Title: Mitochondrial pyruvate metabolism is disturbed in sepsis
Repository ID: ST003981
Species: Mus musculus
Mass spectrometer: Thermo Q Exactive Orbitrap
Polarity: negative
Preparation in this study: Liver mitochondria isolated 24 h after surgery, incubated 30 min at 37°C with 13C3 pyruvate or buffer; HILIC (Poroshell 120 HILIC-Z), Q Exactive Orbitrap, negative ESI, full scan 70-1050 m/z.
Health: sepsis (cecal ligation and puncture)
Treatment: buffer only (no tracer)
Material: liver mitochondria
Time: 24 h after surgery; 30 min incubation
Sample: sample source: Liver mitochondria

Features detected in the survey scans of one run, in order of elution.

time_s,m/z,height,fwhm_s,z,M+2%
101,141.019,7.8e5,5,-,-
101,683.281,6.7e5,2,-,-
101,79.957,5.6e5,2,-,-
101,387.108,4.5e5,2,-,-
101,401.111,2.0e6,8,-,-
101,114.056,1.6e6,10,-,-
101,683.273,9.0e5,7,-,-
101,71.013,6.4e5,10,-,-
102,550.200,2.8e6,6,-,-
102,71.014,5.1e5,10,-,-
102,119.035,1.9e6,3,-,-
102,208.056,7.4e5,9,-,-
102,529.225,5.2e5,14,-,-
102,808.237,5.0e5,8,-,-
103,166.087,1.8e6,6,-,-
103,159.030,1.6e6,7,-,-
103,208.055,5.6e5,3,-,-
104,473.060,3.8e6,14,-,-
104,208.059,3.4e6,4,-,-
104,459.044,3.2e6,19,-,-
104,158.939,2.1e6,2,-,-
104,209.063,2.0e6,5,-,-
104,208.058,1.6e6,3,-,-
104,211.063,1.1e6,5,-,-
104,137.548,1.1e6,11,-,-
104,545.220,7.9e5,11,1,-
104,527.210,6.5e5,8,-,-
104,829.291,5.5e5,6,-,-
104,99.926,5.1e5,6,-,-
104,550.520,4.5e5,8,-,-
104,116.928,3.3e6,5,-,-
104,895.299,2.2e6,12,-,-
104,99.147,2.1e6,3,-,-
104,121.029,1.6e6,8,-,-
104,458.187,1.5e6,9,-,-
104,99.259,6.5e5,4,-,-
104,585.178,4.7e5,4,-,-
105,208.059,3.5e6,4,-,-
105,208.070,3.4e6,7,1,-
105,130.944,1.5e6,5,-,-
105,89.024,1.9e6,9,-,-
105,341.093,1.2e6,6,-,-
105,788.266,5.1e5,13,-,-
105,132.923,4.8e5,142,-,-
106,101.024,4.8e6,4,-,-
106,113.024,2.5e6,8,-,-
106,131.035,2.1e6,5,-,-
106,99.009,1.7e6,10,-,-
106,609.189,8.8e5,4,1,-
106,209.064,3.2e6,7,-,-
106,79.957,2.8e6,6,-,-
106,235.973,2.5e6,6,-,-
106,89.024,2.1e6,5,-,-
106,122.025,1.3e6,9,-,-
106,551.162,1.3e6,10,-,-
106,550.146,1.1e6,11,-,-
106,802.281,5.1e5,13,-,-
107,115.040,1.7e6,9,-,-
107,116.072,1.7e6,7,-,-
107,211.064,1.4e6,2,-,-
107,460.047,5.1e5,7,1,-
108,221.066,4.9e6,6,-,-
108,401.117,2.6e6,9,-,-
108,166.087,2.2e6,4,-,-
108,159.030,2.0e6,3,1,-
108,100.934,1.1e6,11,-,-
108,99.146,7.0e5,3,-,-
108,239.077,5.7e5,26,-,-
108,149.045,5.6e5,43,-,-
108,161.046,8.5e6,10,-,-
108,550.205,3.9e6,9,-,-
108,89.024,2.7e6,2,-,-
108,103.040,2.5e6,6,-,-
108,94.030,9.8e5,11,-,-
108,493.142,6.6e5,7,-,-
108,159.103,4.9e5,50,-,-
109,341.102,4.7e6,5,-,-
109,550.210,1.5e6,5,-,-
109,401.150,6.1e5,6,-,-
109,896.299,6.0e5,9,-,-
109,221.066,4.6e6,3,-,-
109,116.929,3.3e6,7,-,-
109,115.921,3.2e6,8,-,-
109,99.147,2.6e6,8,-,-
109,87.009,1.3e6,182,-,-
109,211.064,1.3e6,3,-,-
109,177.040,8.9e5,208,-,-
109,474.062,6.8e5,15,-,-
109,99.259,6.2e5,8,-,-
109,147.030,5.8e5,17,-,-
109,429.154,4.8e5,15,-,-
109,75.916,4.4e5,6,-,-
110,79.957,2.8e6,5,-,-
110,208.071,2.4e6,14,-,-
110,122.025,2.0e6,176,1,-
110,130.944,1.3e6,5,-,-
110,208.072,1.2e6,9,-,-
110,341.093,8.0e5,5,-,-
110,208.073,5.5e5,2,-,-
110,113.024,3.0e6,5,-,-
110,179.056,2.6e6,107,-,-
110,121.029,1.9e6,4,-,-
111,101.024,4.9e6,7,-,-
111,87.045,2.3e6,17,-,-
111,75.009,2.1e6,10,-,-
111,145.051,1.2e6,139,-,-
111,117.056,5.1e5,144,-,-
112,223.082,6.3e5,145,-,-
112,180.088,5.3e6,6,-,-
112,401.118,3.2e6,2,1,-
112,119.035,3.1e6,146,-,-
112,551.165,5.3e5,3,-,-
113,235.973,5.7e6,5,-,-
113,221.066,5.1e6,5,-,-
113,89.024,2.8e6,6,-,-
113,234.975,4.4e6,3,-,-
113,740.142,1.3e6,15,1,12
113,522.183,4.6e5,13,-,-
114,400.091,3.4e6,14,1,5
114,209.062,1.5e6,56,-,-
114,207.051,9.0e5,132,-,-
114,432.117,6.2e5,14,-,-
114,360.096,5.9e5,10,-,-
114,115.921,3.2e6,14,-,-
114,209.064,2.9e6,41,-,-
114,103.040,2.3e6,6,1,-
114,116.072,1.9e6,15,1,-
114,99.009,1.6e6,138,-,-
114,130.944,1.4e6,9,-,-
114,414.106,8.2e5,13,-,-
114,163.061,4.5e5,96,-,-
115,115.040,2.2e6,159,-,-
115,162.049,7.1e5,142,-,-
115,765.227,5.8e5,17,1,-
115,949.210,4.6e5,11,-,-
116,632.184,7.3e5,22,-,-
116,781.233,6.4e5,29,-,-
116,221.957,5.1e5,3,-,-
116,208.059,2.8e6,9,-,-
117,71.014,5.9e5,11,-,-
117,240.969,5.1e5,26,-,-
118,234.975,1.1e7,5,-,-
118,490.159,1.1e6,17,-,-
118,517.071,9.8e5,14,1,43
118,159.030,2.4e6,96,-,-
118,89.024,2.3e6,10,-,-
118,457.049,1.8e6,13,-,-
118,483.133,1.7e6,16,1,-
118,739.144,8.3e5,13,-,-
118,398.025,5.9e5,15,-,-
119,161.046,9.7e6,30,-,-
119,180.088,4.9e6,27,-,-
119,221.066,4.1e6,6,-,-
119,458.046,3.1e6,15,1,-
119,113.024,3.0e6,161,-,-
119,131.035,2.7e6,155,-,-
119,166.087,2.5e6,135,-,-
119,103.040,2.1e6,166,-,-
119,121.029,2.0e6,170,-,-
119,143.035,1.9e6,156,-,-
119,94.030,1.6e6,174,-,-
119,341.102,1.3e6,7,1,-
119,127.040,1.1e6,158,-,-
119,221.957,8.9e5,4,-,-
119,109.029,7.7e5,21,-,-
119,291.988,6.5e5,49,-,-
119,137.024,4.5e5,21,-,-
120,147.030,5.2e5,3,-,-
121,212.075,1.1e7,10,-,-
121,401.118,6.1e5,5,-,-
121,550.159,5.6e5,14,-,-
122,236.971,5.4e6,9,-,-
122,607.098,1.5e6,21,1,-
122,85.030,9.9e5,230,-,-
123,606.101,9.6e5,21,-,-
123,147.030,5.4e5,10,-,-
124,411.934,6.1e5,38,-,-
126,236.971,5.7e6,4,-,-
126,370.921,6.6e5,36,-,-
127,212.075,1.3e7,6,-,-
128,236.971,6.4e6,3,-,-
128,87.045,2.7e6,146,-,-
128,369.923,5.7e5,35,-,-
128,386.021,1.2e6,50,-,-
128,578.279,7.2e5,47,-,-
129,249.977,1.5e6,67,-,-
129,211.064,1.2e6,9,-,-
129,232.975,7.8e5,78,-,-
130,79.957,4.5e6,12,-,-
130,203.104,5.9e5,24,-,-
132,417.136,1.3e7,47,1,9
132,221.066,3.7e6,124,-,-
132,211.064,1.4e6,4,-,-
132,534.075,6.2e5,32,-,-
132,148.044,2.1e6,29,1,-
132,533.078,5.3e5,31,-,-
134,147.030,5.1e5,12,-,-
136,385.023,3.6e6,56,-,-
136,89.024,2.1e6,135,-,-
137,211.064,1.1e6,4,-,-
